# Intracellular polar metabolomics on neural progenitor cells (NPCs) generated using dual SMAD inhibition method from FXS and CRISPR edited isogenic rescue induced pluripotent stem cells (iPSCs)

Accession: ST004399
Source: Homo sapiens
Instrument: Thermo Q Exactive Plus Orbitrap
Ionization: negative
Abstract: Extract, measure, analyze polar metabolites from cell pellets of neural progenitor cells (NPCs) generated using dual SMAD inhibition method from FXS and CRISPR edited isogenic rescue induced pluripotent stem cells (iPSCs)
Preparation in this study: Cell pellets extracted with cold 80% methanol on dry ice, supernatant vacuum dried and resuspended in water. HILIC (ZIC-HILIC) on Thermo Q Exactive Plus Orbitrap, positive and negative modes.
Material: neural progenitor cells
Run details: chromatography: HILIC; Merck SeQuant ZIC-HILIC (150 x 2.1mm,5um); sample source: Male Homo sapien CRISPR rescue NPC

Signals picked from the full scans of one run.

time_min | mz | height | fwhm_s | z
6.83 | 146.035 | 3.1e5 | 7 | -
6.83 | 213.089 | 3.1e5 | 7 | -
6.83 | 133.040 | 3.0e5 | 7 | -
6.83 | 119.024 | 2.6e5 | 9 | -
6.83 | 214.073 | 2.3e5 | 11 | -
6.83 | 150.030 | 2.3e5 | 10 | -
6.83 | 188.057 | 2.1e5 | 9 | -
6.83 | 94.976 | 1.7e5 | 7 | -
6.83 | 204.088 | 1.7e5 | 20 | -
6.83 | 196.062 | 1.6e5 | 9 | -
6.83 | 165.077 | 1.6e5 | 10 | -
6.83 | 111.055 | 1.6e5 | 19 | -
6.83 | 178.061 | 1.5e5 | 11 | -
6.83 | 158.071 | 1.5e5 | 6 | -
6.83 | 174.066 | 1.5e5 | 10 | -
6.83 | 211.073 | 1.4e5 | 11 | -
6.83 | 191.093 | 1.3e5 | 9 | -
6.83 | 199.062 | 1.3e5 | 10 | -
6.83 | 158.035 | 1.3e5 | 6 | -
6.83 | 176.046 | 1.2e5 | 9 | -
6.83 | 142.040 | 1.1e5 | 6 | -
6.83 | 176.082 | 1.0e5 | 6 | -
6.83 | 172.051 | 9.6e4 | 6 | -
6.83 | 177.041 | 9.6e4 | 21 | -
6.83 | 117.045 | 8.5e4 | 9 | -
6.83 | 189.041 | 8.5e4 | 6 | -
6.83 | 170.081 | 8.1e4 | 39 | -
6.83 | 115.050 | 6.9e4 | 13 | -
6.86 | 146.071 | 3.3e5 | 11 | -
6.86 | 183.067 | 2.3e5 | 9 | -
6.86 | 135.055 | 2.1e5 | 10 | -
6.86 | 161.082 | 2.0e5 | 9 | -
6.86 | 203.093 | 1.7e5 | 7 | -
6.86 | 156.056 | 1.7e5 | 7 | -
6.86 | 205.072 | 1.4e5 | 20 | -
6.86 | 110.043 | 1.4e5 | 9 | -
6.86 | 153.030 | 1.3e5 | 29 | -
6.86 | 188.093 | 1.3e5 | 7 | -
6.86 | 226.073 | 1.3e5 | 7 | -
6.86 | 218.103 | 1.2e5 | 26 | -
6.86 | 203.057 | 1.1e5 | 7 | -
6.86 | 103.998 | 1.1e5 | 106 | -
6.86 | 213.078 | 1.1e5 | 9 | -
6.86 | 149.035 | 1.0e5 | 9 | -
6.86 | 212.057 | 9.9e4 | 6 | -
6.86 | 218.068 | 9.1e4 | 7 | -
6.86 | 340.203 | 8.8e4 | 79 | -
6.86 | 165.066 | 8.6e4 | 44 | -
6.86 | 115.029 | 8.6e4 | 9 | -
6.86 | 181.051 | 7.9e4 | 7 | -
6.86 | 266.116 | 6.9e4 | 17 | -
6.88 | 174.961 | 2.3e5 | 76 | -
6.90 | 133.051 | 4.7e5 | 6 | -
6.90 | 468.042 | 1.1e5 | 16 | -
6.90 | 134.017 | 1.0e5 | 21 | -
6.90 | 154.086 | 7.1e4 | 6 | -
6.90 | 130.929 | 6.9e4 | 13 | -
6.93 | 217.096 | 7.6e4 | 11 | -
6.93 | 366.053 | 6.9e4 | 29 | -
6.93 | 233.030 | 6.6e4 | 17 | -
6.95 | 312.899 | 1.3e5 | 69 | -
6.95 | 245.043 | 6.5e4 | 11 | -
6.96 | 390.065 | 8.2e4 | 14 | 1
6.97 | 155.946 | 6.1e5 | 77 | 1
6.97 | 96.984 | 2.7e5 | 95 | -
6.97 | 239.140 | 2.4e5 | 117 | -
6.97 | 198.088 | 1.6e5 | 17 | -
6.97 | 124.006 | 1.6e5 | 73 | -
6.97 | 193.090 | 1.3e5 | 33 | -
6.97 | 154.098 | 1.0e5 | 19 | -
6.97 | 162.959 | 7.4e4 | 20 | -
6.97 | 196.028 | 6.9e4 | 13 | -
6.97 | 78.973 | 6.7e4 | 13 | -
6.98 | 238.081 | 1.0e5 | 13 | -
6.98 | 253.086 | 9.4e4 | 17 | -
7.00 | 78.966 | 3.3e5 | 129 | -
7.00 | 206.030 | 1.8e5 | 29 | -
7.00 | 137.986 | 1.1e5 | 21 | -
7.00 | 215.067 | 9.6e4 | 26 | -
7.00 | 126.055 | 9.0e4 | 87 | -
7.00 | 189.041 | 7.2e4 | 7 | -
7.00 | 187.097 | 7.2e4 | 10 | -
7.00 | 122.060 | 6.9e4 | 10 | -
7.02 | 88.003 | 1.2e5 | 26 | -
7.02 | 133.991 | 9.9e4 | 83 | -
7.02 | 162.041 | 7.5e4 | 20 | -
7.02 | 136.039 | 7.5e4 | 49 | -
7.02 | 158.126 | 7.4e4 | 14 | -
7.05 | 348.087 | 1.0e5 | 10 | -
7.05 | 172.949 | 9.0e4 | 11 | -
7.05 | 145.013 | 6.8e4 | 10 | -
7.09 | 188.093 | 1.1e5 | 14 | -
7.09 | 103.002 | 1.0e5 | 27 | -
7.09 | 185.111 | 8.7e4 | 23 | -
7.09 | 132.029 | 8.1e4 | 7 | -
7.09 | 220.083 | 7.7e4 | 20 | -
7.09 | 221.012 | 6.7e4 | 13 | -
7.12 | 71.012 | 5.2e5 | 82 | -
7.12 | 288.056 | 1.9e5 | 13 | -
7.12 | 89.013 | 1.7e5 | 13 | -
